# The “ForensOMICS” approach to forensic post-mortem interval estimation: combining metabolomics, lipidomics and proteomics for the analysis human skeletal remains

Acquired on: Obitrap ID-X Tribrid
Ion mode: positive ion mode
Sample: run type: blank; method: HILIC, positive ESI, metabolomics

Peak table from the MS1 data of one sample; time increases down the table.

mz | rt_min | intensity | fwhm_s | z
727.526 | 6.06 | 5.9e4 | 16 | -
688.986 | 6.06 | 5.6e4 | 4 | -
741.467 | 6.06 | 5.4e4 | 56 | -
705.513 | 6.06 | 5.4e4 | 15 | -
929.574 | 6.06 | 5.2e4 | 8 | -
587.365 | 6.06 | 5.0e4 | 4 | -
524.708 | 6.07 | 1.1e5 | 6 | 3
570.712 | 6.07 | 6.1e4 | 7 | -
370.736 | 6.07 | 5.4e4 | 16 | -
428.798 | 6.07 | 5.2e4 | 3 | -
582.593 | 6.07 | 2.9e4 | 5 | -
636.964 | 6.07 | 2.7e4 | 6 | -
908.065 | 6.09 | 4.6e4 | 4 | -
622.946 | 6.09 | 4.4e4 | 5 | -
641.777 | 6.09 | 4.3e4 | 5 | 3
331.002 | 6.09 | 3.7e4 | 6 | -
990.181 | 6.09 | 3.4e4 | 4 | -
173.461 | 6.10 | 1.7e5 | 3 | -
923.637 | 6.10 | 9.1e4 | 12 | -
131.118 | 6.10 | 5.6e4 | 23 | -
543.340 | 6.10 | 5.1e4 | 21 | -
538.679 | 6.10 | 3.7e4 | 9 | -
196.126 | 6.10 | 3.4e4 | 2 | -
251.000 | 6.10 | 2.9e4 | 8 | -
386.239 | 6.11 | 5.2e4 | 6 | -
967.664 | 6.11 | 4.5e4 | 5 | -
333.300 | 6.11 | 4.4e4 | 10 | -
695.481 | 6.11 | 4.4e4 | 9 | -
392.374 | 6.11 | 4.4e4 | 39 | -
342.212 | 6.11 | 4.3e4 | 7 | -
350.326 | 6.13 | 3.9e4 | 4 | -
909.620 | 6.15 | 4.0e4 | 5 | -
534.343 | 6.15 | 4.0e4 | 8 | -
563.737 | 6.16 | 2.0e5 | 4 | -
508.457 | 6.16 | 1.9e5 | 6 | -
464.431 | 6.16 | 1.1e5 | 8 | -
685.565 | 6.16 | 1.0e5 | 4 | -
401.764 | 6.16 | 6.7e4 | 11 | -
683.500 | 6.16 | 6.6e4 | 2 | -
717.522 | 6.16 | 5.3e4 | 4 | -
